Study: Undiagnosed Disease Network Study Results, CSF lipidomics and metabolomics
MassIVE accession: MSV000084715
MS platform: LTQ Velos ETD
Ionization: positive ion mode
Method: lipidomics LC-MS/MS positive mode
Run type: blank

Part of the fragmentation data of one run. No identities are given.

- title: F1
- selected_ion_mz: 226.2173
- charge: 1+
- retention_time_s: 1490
- 226.2141 [100]
- 100.0798 [26]
- 166.0738 [24]
- 86.0814 [24]
- 167.1442 [19]
- 141.1310 [13]
- 150.0956 [7]
- 168.2168 [6]
- 208.1212 [5]
- 209.2372 [4]
- 184.1378 [3]
- 155.1948 [2]
- 140.1108 [2]
- 198.1645 [1]
- 185.0542 [1]
- 136.0219 [1]
- 180.2322 [1]
END

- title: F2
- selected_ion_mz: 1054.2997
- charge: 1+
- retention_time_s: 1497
- 355.0711 [100]
- 221.0854 [78]
- 281.0524 [75]
- 341.0198 [56]
- 225.0441 [52]
- 149.0456 [49]
- 299.0630 [49]
- 359.0309 [32]
- 285.0104 [31]
- 415.0397 [24]
- 239.0960 [22]
- 400.9874 [17]
- 267.0005 [17]
- 147.0658 [14]
- 344.9782 [14]
- 326.9679 [11]
- 429.0873 [10]
- 207.0348 [9]
- 104.9204 [7]
- 275.1027 [7]
- 714.8037 [6]
- 645.6923 [6]
- 988.6559 [6]
- 241.9491 [6]
- 220.9886 [6]
- 616.6152 [6]
- 183.1647 [6]
- 462.7566 [6]
END

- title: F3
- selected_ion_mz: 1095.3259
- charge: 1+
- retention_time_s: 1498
- 1076.0598 [100]
- 1035.1246 [62]
- 1048.0706 [48]
- 1078.1465 [42]
- 949.7661 [41]
- 891.3689 [40]
- 982.3862 [38]
- 945.6445 [38]
- 1075.1333 [35]
- 1054.1984 [34]
- 1015.4545 [32]
- 1077.4111 [26]
- 598.8511 [22]
- 927.7415 [21]
- 772.4667 [21]
- 749.6899 [19]
- 964.9539 [16]
- 660.8928 [16]
END

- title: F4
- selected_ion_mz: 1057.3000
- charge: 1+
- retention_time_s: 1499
- 355.0941 [100]
- 356.0850 [82]
- 357.0397 [65]
- 1040.3228 [45]
- 429.0592 [42]
- 281.0513 [41]
- 430.1594 [38]
- 503.1468 [38]
- 504.1426 [36]
- 505.1646 [34]
- 431.0899 [33]
- 282.0314 [32]
- 358.0751 [30]
- 432.1960 [23]
- 1039.6196 [22]
- 506.1650 [18]
- 283.1099 [15]
- 341.0225 [13]
- 298.9196 [12]
- 580.2232 [11]
- 343.1313 [11]
- 578.0992 [10]
- 342.1325 [9]
- 267.0173 [9]
- 1024.2692 [9]
- 579.2083 [9]
- 284.0425 [8]
- 269.0860 [8]
END

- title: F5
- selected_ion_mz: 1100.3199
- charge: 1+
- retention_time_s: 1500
- 1082.5247 [100]
- 1000.2028 [29]
- 1074.8345 [27]
- 1080.6394 [21]
- 1012.0690 [19]
- 503.1846 [17]
- 950.4446 [17]
- 878.1302 [17]
- 1062.6201 [13]
- 647.5264 [13]
- 938.5493 [10]
- 1078.2802 [10]
- 1042.7308 [10]
- 1049.7783 [7]
- 1064.1364 [7]
- 1062.0154 [6]
- 999.5096 [6]
- 1010.5276 [5]
- 1015.7232 [5]
- 1061.2216 [4]
- 1053.6649 [4]
END

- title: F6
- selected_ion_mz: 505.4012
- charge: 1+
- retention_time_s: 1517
- 496.9968 [100]
- 487.3636 [77]
- 445.0007 [43]
- 281.0513 [42]
- 283.0697 [40]
- 447.0979 [39]
- 488.3887 [36]
- 417.2100 [23]
- 421.1194 [22]
- 470.3640 [17]
- 445.9298 [14]
- 343.1022 [14]
- 469.3366 [14]
- 355.2708 [10]
- 448.1439 [10]
- 299.0678 [9]
- 282.0260 [8]
- 377.3294 [8]
- 460.5454 [8]
- 431.2602 [7]
- 463.4663 [7]
- 405.2684 [7]
- 271.0829 [7]
- 411.2885 [7]
- 429.4225 [7]
- 321.0688 [6]
- 253.1082 [6]
- 443.3328 [6]
END

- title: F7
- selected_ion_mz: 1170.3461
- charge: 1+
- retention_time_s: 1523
- 1153.2845 [100]
- 909.3827 [29]
- 1121.1025 [13]
- 1131.9620 [12]
- 422.3337 [12]
END

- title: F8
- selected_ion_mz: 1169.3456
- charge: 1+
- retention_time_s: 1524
- 1152.7347 [100]
- 1066.1262 [86]
- 1151.8076 [73]
- 1042.5663 [51]
- 1106.1340 [35]
- 842.7151 [26]
- 984.0649 [11]
END

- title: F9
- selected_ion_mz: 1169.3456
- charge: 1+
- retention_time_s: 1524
- 790.7589 [100]
- 1151.2422 [88]
- 938.1476 [68]
- 804.4156 [61]
- 1115.2493 [61]
- 1128.8497 [59]
- 1135.6143 [58]
- 851.5433 [56]
- 697.3569 [47]
- 1109.6699 [46]
- 1136.7205 [43]
- 925.9285 [35]
- 1152.2648 [35]
- 631.3972 [32]
- 1019.4435 [29]
- 1133.6041 [27]
- 1121.0179 [18]
- 1011.0571 [14]
- 1000.6894 [14]
- 999.6505 [13]
- 379.2862 [13]
- 927.8200 [9]
END

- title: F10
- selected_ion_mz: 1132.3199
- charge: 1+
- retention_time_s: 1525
- 431.1364 [100]
- 355.1210 [93]
- 429.1426 [75]
- 1115.3434 [66]
- 356.1277 [64]
- 430.1587 [63]
- 357.1065 [63]
- 432.0836 [38]
- 341.0370 [29]
- 281.1485 [29]
- 433.1857 [27]
- 505.1744 [25]
- 359.1913 [19]
- 506.2192 [18]
- 504.2456 [18]
- 503.2150 [17]
- 342.0349 [17]
- 283.0564 [15]
- 343.1382 [15]
- 267.1064 [14]
- 282.0798 [13]
- 325.2249 [12]
- 358.1402 [12]
- 269.1674 [10]
- 1114.0778 [9]
- 344.1143 [9]
- 579.4309 [8]
- 580.2350 [8]
END

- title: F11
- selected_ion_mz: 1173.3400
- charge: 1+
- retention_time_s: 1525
- 847.3397 [100]
- 1155.9403 [81]
- 804.7614 [76]
- 1133.1154 [46]
- 1123.9722 [42]
- 1135.1685 [35]
- 1154.7943 [33]
- 1043.8569 [33]
- 1071.6133 [28]
- 1120.6997 [23]
- 1112.9371 [14]
- 1005.5984 [12]
- 880.4133 [12]
- 1001.7761 [11]
END

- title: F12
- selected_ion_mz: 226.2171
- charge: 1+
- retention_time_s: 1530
- 166.0986 [100]
- 100.1281 [74]
- 167.1622 [59]
- 141.1784 [49]
- 168.2008 [27]
- 208.1916 [24]
- 150.0434 [19]
- 209.1922 [7]
- 140.1640 [7]
- 184.1982 [6]
- 185.1363 [4]
- 180.1940 [4]
- 127.1421 [4]
- 128.1646 [2]
- 223.9894 [2]
END

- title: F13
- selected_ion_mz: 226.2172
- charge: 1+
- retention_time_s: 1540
- 166.0873 [100]
- 100.1031 [92]
- 167.1724 [62]
- 208.2438 [20]
- 150.1488 [14]
- 123.1286 [13]
- 184.2116 [10]
- 209.1950 [9]
- 140.0484 [6]
- 127.1666 [6]
- 122.1656 [3]
- 142.0127 [3]
- 126.0831 [3]
- 155.1438 [2]
- 136.1758 [2]
- 143.1409 [2]
- 183.2333 [2]
- 152.1514 [2]
END

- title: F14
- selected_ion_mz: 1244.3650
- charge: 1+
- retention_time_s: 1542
- 1227.9619 [100]
- 1188.6127 [82]
- 927.9406 [78]
- 1212.9733 [77]
- 1191.2037 [60]
- 1160.4170 [52]
- 1187.7618 [42]
- 299.1417 [35]
- 1052.9994 [30]
- 502.8422 [18]
END

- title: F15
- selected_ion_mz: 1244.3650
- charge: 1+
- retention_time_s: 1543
- 1226.2045 [100]
- 1227.3800 [57]
- 971.2629 [36]
- 1058.0913 [35]
- 1207.7173 [35]
- 1099.3617 [28]
- 1214.0781 [28]
- 1070.0618 [27]
- 311.2323 [25]
- 928.2653 [20]
- 1186.9092 [20]
- 748.5749 [17]
- 1078.4430 [15]
- 1206.6322 [6]
- 715.7716 [5]
END

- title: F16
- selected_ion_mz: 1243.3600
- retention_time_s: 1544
- 1225.0518 [100]
- 1213.1366 [25]
- 1184.3572 [22]
- 1225.9708 [22]
- 1199.3685 [16]
- 1211.3586 [16]
- 860.7957 [12]
- 1065.8264 [10]
- 797.1022 [10]
- 1111.7437 [10]
- 677.4144 [8]
- 1215.9458 [7]
- 1141.6868 [7]
- 945.6099 [7]
- 1171.8931 [5]
- 1025.1541 [4]
- 1203.7047 [4]
- 1205.0803 [4]
- 1158.3619 [3]
- 1057.3280 [3]
- 1040.7747 [3]
END

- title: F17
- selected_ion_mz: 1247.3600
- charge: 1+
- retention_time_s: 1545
- 1186.6256 [100]
- 1162.2607 [47]
- 952.7380 [44]
- 1078.7367 [41]
- 1119.7698 [39]
- 1109.9634 [39]
- 1229.8099 [32]
- 1189.6410 [32]
- 1184.2025 [22]
- 326.9953 [20]
- 943.6319 [18]
- 1003.9960 [18]
- 815.6797 [18]
- 1168.1478 [18]
- 1210.6027 [15]
- 1229.0214 [11]
END

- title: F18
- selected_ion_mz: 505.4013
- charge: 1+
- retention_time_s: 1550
- 505.4070 [100]
- 487.4315 [24]
- 283.1662 [24]
- 496.8528 [23]
- 445.1472 [15]
- 488.2913 [13]
- 417.0764 [12]
- 301.1435 [9]
- 281.1444 [9]
- 446.3436 [8]
- 447.2346 [7]
- 497.5322 [6]
- 421.0896 [5]
- 253.1960 [5]
- 469.2604 [5]
- 282.0094 [5]
- 343.0663 [5]
- 418.1415 [5]
- 269.3051 [4]
- 463.1786 [4]
- 431.3222 [4]
- 223.1300 [3]
- 375.3472 [3]
- 299.0540 [3]
- 195.0850 [3]
- 422.9577 [3]
- 393.3891 [3]
- 341.1332 [3]
END

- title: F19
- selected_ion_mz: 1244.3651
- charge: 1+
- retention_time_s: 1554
- 1227.0117 [100]
- 1228.0513 [44]
- 1186.7977 [16]
- 1075.8176 [10]
- 906.8836 [9]
- 1095.4083 [8]
- 1201.8826 [8]
- 955.9441 [8]
- 1057.2710 [8]
- 1215.2067 [8]
- 1169.2947 [7]
- 1196.9279 [7]
- 1064.6808 [6]
- 1191.1294 [6]
- 1184.9951 [6]
- 1112.8948 [5]
- 1160.9548 [5]
- 987.1119 [5]
- 938.8470 [5]
- 905.2878 [5]
- 1188.8597 [5]
- 1069.4523 [5]
- 1185.9736 [5]
- 982.5768 [5]
- 1165.7810 [5]
- 1127.6770 [4]
- 1131.2578 [4]
- 861.7873 [4]
END

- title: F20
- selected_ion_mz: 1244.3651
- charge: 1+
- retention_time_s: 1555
- 1225.9287 [100]
- 1226.9274 [28]
- 584.4599 [21]
- 555.7280 [21]
- 219.7672 [20]
- 462.9000 [20]
- 167.8152 [19]
- 1048.9608 [19]
- 338.3703 [19]
- 133.1457 [18]
- 381.7423 [17]
- 157.1190 [17]
- 113.9684 [16]
- 210.7726 [16]
- 557.8996 [16]
- 124.1500 [15]
- 139.8156 [15]
- 167.8024 [14]
END

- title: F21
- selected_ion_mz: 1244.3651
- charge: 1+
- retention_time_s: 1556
- 1226.0851 [100]
- 1227.0990 [44]
- 1159.7472 [11]
- 1235.1760 [8]
- 1185.9838 [8]
- 1186.7556 [8]
- 1111.8406 [7]
- 1213.3795 [6]
- 1200.2847 [6]
- 1196.4077 [6]
- 1214.2825 [6]
- 1184.7881 [6]
- 974.8643 [5]
- 1182.9797 [5]
- 1127.5426 [5]
- 1177.5641 [5]
- 1184.1665 [5]
- 1155.9583 [5]
- 1058.5182 [4]
- 1210.0591 [4]
- 1110.8047 [4]
- 637.5512 [4]
- 1182.1227 [4]
- 1039.0363 [4]
- 1208.2159 [4]
- 1223.7152 [3]
END

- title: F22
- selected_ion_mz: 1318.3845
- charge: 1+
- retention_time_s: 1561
- 1190.8882 [100]
- 1301.0323 [52]
- 1288.2268 [47]
- 1289.6917 [42]
- 1281.1039 [38]
- 1270.6296 [37]
- 1256.2744 [33]
- 1051.8258 [32]
- 1266.9298 [29]
- 1154.6329 [28]
- 1234.1724 [26]
- 1291.7336 [24]
- 1302.6792 [22]
- 695.4222 [22]
- 355.2311 [20]
- 1266.2131 [19]
- 1278.1458 [16]
- 1145.4747 [15]
- 955.6519 [14]
- 985.9606 [9]
- 1279.3298 [8]
- 1157.0431 [7]
END

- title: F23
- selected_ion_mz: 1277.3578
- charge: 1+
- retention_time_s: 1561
- 221.0852 [100]
- 281.0524 [88]
- 149.0456 [82]
- 225.0439 [78]
- 299.0628 [67]
- 355.0715 [60]
- 341.0196 [52]
- 359.0298 [41]
- 239.0962 [33]
- 285.0110 [33]
- 356.0725 [27]
- 400.9868 [24]
- 342.0191 [22]
- 344.9771 [21]
- 415.0377 [21]
- 282.0532 [21]
- 222.0853 [20]
- 267.0006 [19]
- 300.0644 [18]
- 207.0330 [17]
- 147.0668 [16]
- 360.0319 [14]
- 326.9662 [12]
- 416.0377 [11]
- 429.0899 [9]
- 226.0442 [9]
- 167.0553 [8]
- 150.0454 [8]
END

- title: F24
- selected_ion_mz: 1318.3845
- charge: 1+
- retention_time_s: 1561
- 1190.8323 [100]
- 1016.7031 [67]
- 1228.1166 [64]
- 555.6957 [63]
- 1302.5295 [62]
- 1300.1249 [56]
- 1148.9552 [48]
- 1146.3208 [46]
- 887.0187 [32]
- 1270.0510 [31]
- 1258.6077 [30]
- 1300.7949 [25]
- 1282.1454 [24]
- 1291.3741 [21]
- 1246.1919 [18]
- 375.1457 [17]
- 1110.8352 [14]
- 851.5396 [12]
- 1272.1187 [11]
END

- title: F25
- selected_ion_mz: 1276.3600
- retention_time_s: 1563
- 429.0816 [100]
- 355.0532 [97]
- 503.1108 [66]
- 281.0319 [33]
- 341.0071 [30]
- 1259.3317 [19]
- 577.0917 [10]
- 324.9565 [9]
- 415.0699 [7]
- 299.0607 [7]
- 358.9701 [7]
- 1258.3335 [7]
- 369.0771 [6]
- 266.9721 [5]
- 326.9602 [4]
- 265.0798 [3]
- 1021.2883 [3]
- 295.0523 [3]
- 1243.2714 [3]
- 1240.9530 [2]
- 501.9917 [2]
- 285.0130 [2]
- 725.2224 [2]
- 428.0968 [1]
- 650.9165 [1]
- 1242.5597 [1]
- 1257.1249 [1]
- 345.0045 [1]
END

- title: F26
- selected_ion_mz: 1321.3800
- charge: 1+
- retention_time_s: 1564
- 1226.9762 [100]
- 1294.5361 [94]
- 1262.5319 [83]
- 1278.7872 [81]
- 1236.7799 [79]
- 962.3464 [58]
- 1171.8942 [54]
- 1252.9618 [43]
- 1304.2318 [37]
- 1275.7395 [32]
- 1064.7804 [31]
- 1283.8907 [28]
END

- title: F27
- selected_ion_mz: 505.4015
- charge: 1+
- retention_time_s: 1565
- 283.0666 [100]
- 281.0418 [83]
- 496.8137 [79]
- 487.3729 [65]
- 417.2025 [60]
- 445.0690 [34]
- 282.0986 [34]
- 488.4147 [34]
- 497.4720 [33]
- 447.1589 [29]
- 301.0518 [26]
- 343.0084 [21]
- 299.1646 [20]
- 253.0616 [18]
- 221.1158 [17]
- 418.0519 [16]
- 446.2437 [13]
- 463.3356 [12]
- 269.1776 [12]
- 284.1293 [11]
- 469.4158 [11]
- 461.4171 [10]
- 300.1719 [10]
- 443.4020 [9]
- 266.9345 [9]
- 362.2413 [9]
- 223.1293 [9]
- 341.1798 [9]
END

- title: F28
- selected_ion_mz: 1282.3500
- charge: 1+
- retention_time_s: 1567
- 431.1915 [100]
- 357.1688 [95]
- 356.1511 [66]
- 355.1546 [61]
- 432.1151 [54]
- 430.0992 [49]
- 505.2070 [45]
- 358.1459 [41]
- 433.1459 [36]
- 506.1748 [35]
- 1265.5338 [33]
- 359.0639 [30]
- 429.0173 [26]
- 1264.0975 [23]
- 504.1839 [23]
- 343.0460 [22]
- 1264.9088 [18]
- 281.1473 [16]
- 283.1082 [16]
- 507.1294 [15]
- 341.1592 [14]
- 345.0421 [14]
- 281.9352 [12]
- 1248.9012 [12]
- 341.8693 [11]
- 325.2029 [11]
- 418.1812 [10]
- 419.2745 [10]
END

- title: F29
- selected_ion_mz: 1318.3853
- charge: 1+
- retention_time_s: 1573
- 1302.1237 [100]
- 1300.9758 [71]
- 1234.9298 [64]
- 1283.4492 [51]
- 1261.0892 [40]
- 1259.0210 [38]
- 1255.8339 [36]
- 1286.3602 [36]
- 1254.2898 [33]
- 786.0652 [32]
- 1195.3953 [31]
- 1259.9696 [29]
- 593.4221 [28]
- 1285.0199 [28]
- 1218.6918 [26]
- 1279.6073 [26]
- 1261.7495 [23]
- 1234.2178 [23]
- 1139.1049 [23]
- 848.7948 [21]
- 1008.5167 [20]
- 931.7614 [20]
- 1275.0817 [20]
- 1169.0680 [18]
- 794.5021 [16]
- 815.8000 [16]
- 617.5687 [16]
- 984.0759 [15]
END

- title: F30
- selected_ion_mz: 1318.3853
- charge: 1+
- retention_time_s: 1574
- 1300.9164 [100]
- 1300.1572 [98]
- 1282.0713 [69]
- 1302.6272 [67]
- 1303.7629 [66]
- 1199.5652 [52]
- 1257.9548 [49]
- 1259.0127 [41]
- 498.3449 [39]
- 1295.9733 [34]
- 1282.9761 [33]
- 1237.2118 [29]
- 1233.3087 [27]
- 1310.4578 [25]
- 970.1379 [25]
- 1211.8630 [24]
- 1297.0513 [24]
- 1185.9814 [24]
- 1167.8995 [23]
- 1272.8407 [22]
- 1260.9031 [22]
- 1280.6444 [21]
- 1266.3938 [18]
- 1233.9652 [17]
- 1301.9762 [17]
- 1259.9193 [17]
- 1149.1315 [16]
- 1269.1072 [13]
END

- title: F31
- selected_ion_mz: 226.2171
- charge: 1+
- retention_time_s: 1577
- 100.1382 [100]
- 166.1270 [91]
- 167.1847 [68]
- 168.1606 [24]
- 150.1589 [22]
- 208.1824 [19]
- 184.2302 [12]
- 209.2404 [12]
- 140.1636 [9]
- 126.1370 [6]
- 154.1564 [4]
- 127.1701 [3]
- 155.1456 [3]
- 144.1687 [3]
- 128.0574 [2]
- 142.1407 [2]
END

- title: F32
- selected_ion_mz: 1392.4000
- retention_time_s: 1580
- 1374.9396 [100]
- 1331.0166 [32]
- 1155.5923 [31]
- 1344.5249 [29]
- 1327.0906 [26]
- 958.8676 [21]
- 1168.6278 [15]
- 1262.5773 [14]
- 1336.3647 [14]
- 729.8411 [12]
- 1348.8381 [11]
- 1355.9681 [10]
- 1347.6219 [10]
- 1345.6479 [7]
- 1249.1635 [6]
- 1297.0624 [6]
- 1275.0747 [4]
- 1368.0927 [4]
END

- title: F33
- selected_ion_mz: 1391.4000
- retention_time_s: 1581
- 1326.2043 [100]
- 1366.6407 [92]
- 1373.6597 [82]
- 1296.2982 [64]
- 1374.3186 [58]
- 1361.7091 [54]
- 847.5172 [52]
- 1359.1190 [42]
- 1306.5128 [42]
- 1355.9382 [41]
- 1314.2371 [33]
- 1357.1919 [31]
- 1197.1111 [28]
- 1312.9509 [19]
- 1241.6426 [16]
- 1092.9104 [15]
- 1233.4364 [14]
- 1290.3055 [11]
END

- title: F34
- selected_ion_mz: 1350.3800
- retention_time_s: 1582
- 429.0491 [100]
- 355.0353 [86]
- 503.0410 [49]
- 340.9918 [29]
- 281.0214 [18]
- 324.9678 [13]
- 1333.1925 [12]
- 577.0811 [9]
- 358.9797 [8]
- 415.0926 [8]
- 1332.1195 [5]
- 327.0257 [4]
- 369.1463 [4]
- 651.2538 [3]
- 295.0319 [2]
- 1317.3853 [2]
- 1316.5339 [2]
- 299.0045 [2]
- 725.2372 [1]
- 371.1945 [1]
- 1095.3752 [1]
- 799.2993 [1]
- 1111.1558 [1]
END

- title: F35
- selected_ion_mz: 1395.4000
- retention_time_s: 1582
- 998.9156 [100]
- 1300.4567 [87]
- 1335.1737 [77]
- 1045.7942 [66]
- 1359.9235 [62]
- 1344.2258 [53]
- 1203.9799 [45]
- 915.8561 [31]
- 1351.0656 [22]
- 1336.0326 [17]
- 1342.3743 [17]
- 1358.0328 [13]
END

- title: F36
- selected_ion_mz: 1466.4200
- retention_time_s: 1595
- 1438.3070 [100]
- 1450.1281 [99]
- 1411.5582 [71]
- 999.3109 [63]
- 1333.9609 [62]
- 1423.0062 [57]
- 1448.1191 [57]
- 1422.0610 [48]
- 1421.4424 [45]
- 1430.0743 [34]
- 1405.8544 [21]
- 1291.5045 [12]
END

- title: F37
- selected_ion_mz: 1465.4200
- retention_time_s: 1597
- 1447.2297 [100]
- 1430.1934 [59]
- 1429.2817 [54]
- 1446.2469 [51]
- 1371.5126 [44]
- 1145.3333 [42]
- 1448.2253 [35]
- 810.7880 [30]
- 1422.0183 [30]
- 1247.1664 [27]
- 1414.6521 [25]
- 1375.0291 [24]
- 1389.6082 [23]
- 1363.0696 [22]
- 813.6348 [22]
- 1380.2817 [16]
- 1336.7235 [16]
- 1417.7181 [15]
- 1427.4812 [15]
- 1395.0557 [15]
- 1404.8679 [14]
- 1355.6438 [13]
- 1366.1545 [12]
- 1419.4717 [12]
- 1364.6552 [10]
- 1329.7197 [10]
- 596.2794 [9]
- 1451.4860 [8]
END

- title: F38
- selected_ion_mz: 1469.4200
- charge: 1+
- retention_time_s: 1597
- 1411.2847 [100]
- 1423.2709 [85]
- 1409.3875 [84]
- 1149.1089 [53]
- 1383.9996 [49]
- 1451.2477 [46]
- 1451.8776 [46]
- 1417.9813 [43]
- 743.4256 [39]
- 1189.9747 [26]
- 1366.2045 [25]
- 1399.1929 [24]
- 1385.0571 [22]
- 1120.7676 [20]
- 1415.7808 [13]
- 1358.3138 [12]
- 1450.3687 [12]
- 1406.4164 [6]
END

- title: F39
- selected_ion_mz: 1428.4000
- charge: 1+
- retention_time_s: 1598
- 429.1135 [100]
- 431.1027 [67]
- 355.0783 [60]
- 356.1408 [52]
- 430.0964 [50]
- 357.1649 [44]
- 505.0938 [43]
- 503.1887 [30]
- 504.0995 [28]
- 1411.2760 [24]
- 341.1205 [23]
- 343.1467 [20]
- 432.1421 [18]
- 342.1373 [16]
- 359.1877 [16]
- 507.0747 [13]
- 415.0526 [12]
- 326.0134 [11]
- 325.0659 [11]
- 327.1204 [10]
- 506.0599 [9]
- 358.0836 [9]
- 433.1606 [7]
- 578.9454 [7]
- 343.9649 [5]
- 362.0312 [5]
- 369.3568 [4]
- 1369.0381 [4]
END

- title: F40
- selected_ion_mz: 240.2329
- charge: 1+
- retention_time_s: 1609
- 100.0948 [100]
- 181.1891 [93]
- 180.1218 [44]
- 223.1676 [27]
- 141.1301 [27]
- 164.2156 [26]
- 182.1336 [15]
- 222.2127 [14]
- 123.1499 [13]
- 198.1385 [11]
- 155.0913 [9]
- 136.0950 [8]
- 183.2237 [7]
- 169.1947 [5]
- 140.1682 [3]
- 179.1587 [3]
- 152.1503 [3]
- 114.1342 [3]
END

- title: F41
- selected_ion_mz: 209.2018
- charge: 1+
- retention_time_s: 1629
- 149.0016 [100]
- 191.1629 [97]
- 152.1455 [97]
- 192.1857 [70]
- 139.1856 [47]
- 167.1094 [38]
- 100.0978 [30]
- 124.1227 [26]
- 166.1656 [24]
- 153.1421 [23]
- 190.1174 [9]
- 206.2172 [8]
- 126.1588 [7]
- 139.8762 [6]
END

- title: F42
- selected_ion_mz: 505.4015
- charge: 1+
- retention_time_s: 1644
- 497.0422 [100]
- 487.4725 [75]
- 488.4214 [53]
- 447.1256 [51]
- 445.2792 [38]
- 253.0101 [33]
- 446.2858 [23]
- 421.2481 [21]
- 269.1470 [18]
- 448.1325 [16]
- 271.0631 [14]
- 417.0385 [12]
- 418.0503 [12]
- 319.2976 [11]
- 281.2514 [10]
- 495.6506 [10]
- 469.3137 [10]
- 387.2098 [10]
- 433.0933 [9]
- 375.1292 [9]
- 355.2432 [9]
- 373.0262 [8]
- 462.2097 [8]
- 361.2595 [8]
- 463.1160 [8]
- 475.0471 [8]
- 443.4146 [8]
- 229.7633 [8]
END

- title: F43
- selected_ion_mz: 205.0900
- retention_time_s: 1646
- 149.0269 [100]
- 187.1333 [19]
- 163.8057 [17]
- 121.0980 [9]
- 177.1340 [8]
- 123.1607 [4]
- 119.0198 [4]
- 147.0666 [3]
- 161.0947 [2]
- 133.0368 [2]
- 105.0752 [2]
END

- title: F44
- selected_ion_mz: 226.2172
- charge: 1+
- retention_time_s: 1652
- 166.0855 [100]
- 100.1146 [90]
- 86.1010 [86]
- 167.2111 [55]
- 141.1364 [50]
- 150.1271 [16]
- 208.2050 [16]
- 168.1701 [16]
- 184.2011 [12]
- 209.2117 [9]
- 140.0854 [7]
- 127.1311 [5]
- 152.1576 [3]
- 194.2234 [3]
- 193.2078 [2]
- 155.2049 [2]
END

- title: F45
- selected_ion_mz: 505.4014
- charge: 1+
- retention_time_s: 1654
- 496.8469 [100]
- 487.3911 [68]
- 488.4339 [47]
- 253.0665 [44]
- 444.9345 [40]
- 497.4523 [35]
- 447.1853 [32]
- 417.1389 [29]
- 446.1583 [21]
- 470.2777 [18]
- 469.2627 [18]
- 387.1971 [17]
- 428.1779 [14]
- 486.7341 [13]
- 427.3291 [12]
- 365.0720 [11]
- 419.8079 [10]
- 405.2874 [10]
- 420.7131 [10]
- 269.0774 [10]
- 394.1990 [8]
- 461.4436 [8]
- 223.0531 [8]
- 431.2957 [7]
- 352.9146 [7]
- 221.2171 [7]
- 475.3357 [7]
- 415.4304 [7]
END

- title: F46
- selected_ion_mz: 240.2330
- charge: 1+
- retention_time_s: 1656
- 100.1335 [100]
- 181.1877 [79]
- 180.1308 [39]
- 223.2042 [29]
- 141.1564 [25]
- 164.1677 [24]
- 222.2137 [17]
- 155.1572 [10]
- 198.2028 [7]
- 136.1455 [6]
- 183.2256 [6]
- 194.1534 [5]
- 143.1620 [5]
- 142.1242 [3]
- 140.0557 [3]
END

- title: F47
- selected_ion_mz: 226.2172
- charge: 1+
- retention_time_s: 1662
- 226.2211 [100]
- 166.0889 [30]
- 100.0928 [28]
- 86.0932 [26]
- 167.1685 [19]
- 168.2166 [7]
- 208.1268 [5]
- 123.1234 [5]
- 169.2215 [4]
- 209.2311 [4]
- 184.1866 [2]
- 155.1509 [2]
- 184.9606 [1]
- 138.0965 [1]
- 154.1474 [1]
- 165.1155 [1]
- 122.0781 [1]
- 114.1528 [1]
- 136.1248 [1]
END

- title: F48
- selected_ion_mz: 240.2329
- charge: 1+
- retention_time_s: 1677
- 100.1093 [100]
- 181.1621 [97]
- 180.1882 [58]
- 141.1187 [34]
- 86.0903 [25]
- 223.2296 [20]
- 222.2310 [16]
- 198.1689 [12]
- 123.1563 [10]
- 183.2199 [9]
- 194.2378 [9]
- 168.1957 [9]
- 142.0799 [6]
- 169.2106 [6]
- 155.2047 [5]
- 72.0686 [5]
- 136.1704 [5]
- 114.1134 [4]
END

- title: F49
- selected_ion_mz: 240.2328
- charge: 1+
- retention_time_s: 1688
- 181.1812 [100]
- 180.1239 [44]
- 164.0920 [28]
- 141.1055 [26]
- 223.2292 [18]
- 86.1236 [18]
- 154.1608 [16]
- 222.1593 [16]
- 155.1956 [11]
- 182.2258 [10]
- 198.2183 [7]
- 194.1362 [4]
- 71.9301 [3]
- 136.0659 [3]
END

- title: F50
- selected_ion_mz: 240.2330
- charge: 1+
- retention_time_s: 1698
- 181.1785 [100]
- 180.1126 [47]
- 223.2329 [27]
- 141.1546 [27]
- 182.1952 [16]
- 222.1337 [10]
- 194.2372 [6]
- 198.2505 [6]
- 142.1315 [4]
- 183.2110 [4]
- 179.2006 [3]
- 163.2062 [3]
END

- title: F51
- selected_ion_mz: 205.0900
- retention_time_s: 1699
- 149.0813 [100]
- 162.9633 [20]
- 163.9986 [19]
- 188.0973 [15]
- 187.1721 [14]
- 145.1176 [12]
- 177.1192 [10]
- 147.0293 [10]
- 201.1349 [7]
- 135.1128 [4]
- 107.1169 [3]
- 144.0888 [3]
- 202.1325 [3]
- 162.0284 [3]
- 131.0235 [3]
- 175.1847 [3]
- 97.0154 [3]
- 55.0336 [1]
END
